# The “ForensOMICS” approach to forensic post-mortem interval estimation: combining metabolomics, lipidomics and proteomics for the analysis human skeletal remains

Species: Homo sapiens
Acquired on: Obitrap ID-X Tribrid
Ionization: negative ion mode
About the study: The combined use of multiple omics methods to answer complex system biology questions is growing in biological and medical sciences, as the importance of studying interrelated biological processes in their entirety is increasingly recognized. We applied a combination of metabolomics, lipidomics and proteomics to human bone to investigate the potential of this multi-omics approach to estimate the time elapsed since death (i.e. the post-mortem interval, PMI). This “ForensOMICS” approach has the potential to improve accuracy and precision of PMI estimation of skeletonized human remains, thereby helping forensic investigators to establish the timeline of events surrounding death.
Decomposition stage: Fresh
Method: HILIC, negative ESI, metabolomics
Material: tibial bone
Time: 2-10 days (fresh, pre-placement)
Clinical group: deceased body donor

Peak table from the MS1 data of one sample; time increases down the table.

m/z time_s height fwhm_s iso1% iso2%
700.599 570 1.1e5 5 50 40
874.696 570 1.0e5 5 58 -
1059.771 570 5.0e4 16 72 -
1073.782 570 4.6e4 7 - -
582.878 570 4.5e4 11 - -
1154.714 570 4.3e4 6 86 -
778.616 570 4.2e4 3 - -
1026.766 570 2.4e5 21 - -
1086.726 570 1.8e5 5 74 26
939.748 570 1.1e5 10 50 -
749.629 570 6.8e4 6 - -
727.619 570 4.6e4 5 - -
910.656 572 8.0e4 5 - -
920.676 572 6.2e4 6 - -
368.888 572 5.0e4 18 - -
832.642 572 4.9e4 5 - -
684.612 573 1.8e5 6 50 14
847.686 573 8.1e4 5 47 -
708.612 573 7.9e4 6 - -
792.578 573 4.9e4 3 58 -
919.597 573 3.9e4 17 - -
1027.775 574 2.4e5 32 - -
668.573 574 2.2e5 5 61 34
695.592 574 8.4e4 5 42 -
693.621 574 6.8e4 8 - -
1046.792 574 5.9e4 21 - -
1075.803 574 4.5e4 17 - -
514.891 575 1.1e5 18 - -
452.921 575 7.0e4 17 - -
746.590 575 5.4e4 6 - -
683.599 575 4.9e4 6 - -
747.595 575 4.4e4 15 - -
1063.759 575 9.3e4 9 66 -
720.557 575 6.3e4 4 62 -
636.591 575 5.7e4 5 - -
885.703 576 2.2e5 5 57 19
1021.785 576 2.0e5 27 69 -
767.573 576 5.8e4 6 - -
1035.724 576 4.3e4 11 - -
642.557 576 2.1e5 4 40 37
682.596 576 1.1e5 6 - -
714.623 576 7.6e4 5 40 -
720.571 576 7.2e4 6 31 -
1013.772 576 6.1e4 18 53 -
987.745 576 5.2e4 13 - -
1017.799 577 1.9e5 13 82 -
704.617 577 8.4e4 7 55 -
944.733 578 4.2e4 6 - -
1057.632 579 1.4e5 6 55 27
917.647 579 1.0e5 5 61 -
973.666 579 9.1e4 6 77 -
1125.619 579 5.9e4 6 50 -
876.675 579 5.0e4 5 - -
1020.775 579 1.8e5 20 - -
872.679 579 1.0e5 5 59 -
839.659 579 8.2e4 3 58 -
930.614 579 6.1e4 16 - -
1078.821 579 5.6e4 9 - -
866.677 579 4.3e4 5 - -
985.634 579 4.0e4 6 - -
799.663 580 2.3e5 5 65 17
1063.648 580 7.2e4 5 68 -
1047.765 580 2.0e5 13 62 -
819.669 580 1.3e5 8 58 -
892.691 580 4.2e4 11 - -
865.674 581 5.2e4 6 - -
1109.738 581 4.4e4 10 - -
1037.737 581 4.0e4 18 - -
1076.803 581 4.1e4 21 - -
1030.794 582 6.5e4 13 - -
681.506 582 4.9e4 45 - -
1051.796 583 8.7e4 18 81 -
891.689 583 6.9e4 11 - -
1046.750 583 5.7e4 16 - -
914.703 583 4.3e4 14 - -
1087.752 583 4.2e4 17 74 -
1029.789 584 1.3e5 33 - -
971.758 584 9.6e4 17 - -
728.638 584 8.7e4 4 51 -
870.666 584 6.4e4 15 - -
530.368 584 5.8e4 9 38 -
452.921 584 8.4e4 11 - -
713.413 584 7.7e4 61 - -
1077.821 584 6.7e4 16 - -
648.591 584 6.0e4 4 - -
853.673 584 5.7e4 11 - -
582.878 584 5.7e4 9 - -
368.888 584 5.5e4 18 - -
1075.797 584 5.1e4 11 - -
998.782 584 4.9e4 12 - -
899.713 585 1.0e5 10 61 -
711.557 585 4.3e4 2 - -
917.705 585 1.4e5 9 65 -
1062.746 585 4.6e4 17 - -
576.861 586 8.0e4 14 - -
944.727 586 7.3e4 10 - -
644.849 586 4.2e4 9 - -
754.654 587 2.3e5 6 43 15
1032.755 587 4.9e4 4 93 -
436.875 587 4.6e4 7 - -
928.722 588 2.4e5 12 - -
869.662 588 9.9e4 14 - -
759.521 588 8.5e4 67 - -
883.719 588 7.7e4 5 - -
945.736 588 6.3e4 8 49 -
882.710 588 6.1e4 16 - -
744.626 588 5.2e4 6 48 43
1053.800 588 4.9e4 9 56 -
924.672 588 1.7e5 5 61 -
846.655 588 1.6e5 3 68 48
514.891 588 1.1e5 16 - -
986.642 588 4.4e4 3 - -
724.643 589 9.5e4 5 72 -
654.602 589 6.5e4 5 39 -
1007.760 589 5.7e4 8 - -
873.703 589 2.2e5 12 - -
927.736 589 1.3e5 12 - -
992.657 589 4.6e4 4 - -
875.708 589 4.2e4 5 - -
731.628 590 1.7e5 5 50 -
786.626 590 8.7e4 6 55 -
690.602 590 6.8e4 6 36 -
624.592 590 5.7e4 5 55 -
940.794 590 5.0e4 5 - -
698.627 591 1.0e5 11 49 -
758.594 591 7.4e4 5 - -
687.498 591 5.9e4 4 - -
750.575 591 5.2e4 3 - -
871.662 591 5.1e4 11 - -
705.595 591 4.5e4 2 - -
726.539 591 4.3e4 3 - -
728.536 591 4.2e4 5 - -
822.574 591 1.5e5 5 49 -
646.610 591 1.4e5 6 47 15
828.591 591 5.8e4 5 - -
982.740 593 1.2e5 21 - -
640.578 593 5.0e4 4 - -
718.633 593 1.8e5 6 46 -
954.739 593 1.6e5 8 - -
1077.776 593 8.1e4 9 61 -
664.587 593 4.2e4 5 - -
620.595 594 1.2e5 6 60 -
902.708 594 5.8e4 12 - -
802.584 594 5.7e4 82 - -
702.520 594 3.9e4 3 - -
728.638 595 1.4e5 5 55 19
705.612 595 1.1e5 5 54 -
796.558 595 9.2e4 5 31 -
732.579 595 6.6e4 4 - -
1104.794 595 5.9e4 12 - -
671.495 595 4.1e4 4 38 -
897.680 595 1.7e5 14 44 -
929.720 595 1.4e5 11 - -
883.719 595 9.1e4 6 44 -
696.612 595 5.5e4 5 48 -
679.579 595 4.1e4 4 - -
874.706 596 1.4e5 12 - -
1103.791 597 7.3e4 14 - -
910.739 598 2.0e5 18 40 -
1063.819 598 1.2e5 10 - -
989.792 598 5.4e4 3 - -
931.612 598 5.1e4 16 - -
868.592 598 4.8e4 12 - -
965.767 598 4.1e4 16 - -
380.271 598 5.4e4 119 - -
991.784 599 4.6e4 11 - -
1047.804 599 4.2e4 16 - -
967.778 600 1.9e5 9 70 -
1062.816 600 1.6e5 11 - -
858.700 600 4.3e4 5 - -
1045.698 601 6.9e4 15 78 -
696.604 602 4.5e4 12 - -
981.736 603 1.6e5 27 - -
1024.806 603 4.6e4 13 - -
1050.820 603 3.9e4 9 - -
768.670 603 7.2e4 5 57 -
1031.806 604 3.9e4 28 - -
1023.805 604 8.2e4 15 - -
738.659 605 2.0e5 6 49 13
997.786 605 9.0e4 15 47 -
893.706 605 6.9e4 12 60 -
996.775 605 6.6e4 15 - -
684.603 605 4.3e4 6 68 55
658.589 606 7.2e4 5 45 28
1079.833 606 4.7e4 20 - -
915.726 607 7.0e4 12 61 -
702.614 607 5.5e4 3 - -
1007.808 609 1.1e5 12 61 -
981.789 609 1.7e5 16 60 -
700.599 610 6.8e4 6 41 -
742.654 610 6.7e4 6 50 -
436.875 610 4.3e4 15 - -
514.891 610 1.1e5 16 - -
909.689 610 5.2e4 5 - -
634.611 610 5.0e4 5 - -
794.595 611 1.5e5 5 - -
719.628 611 5.7e4 5 47 -
810.575 611 4.9e4 5 65 -
887.719 613 1.4e5 6 58 24
941.739 613 8.5e4 10 66 -
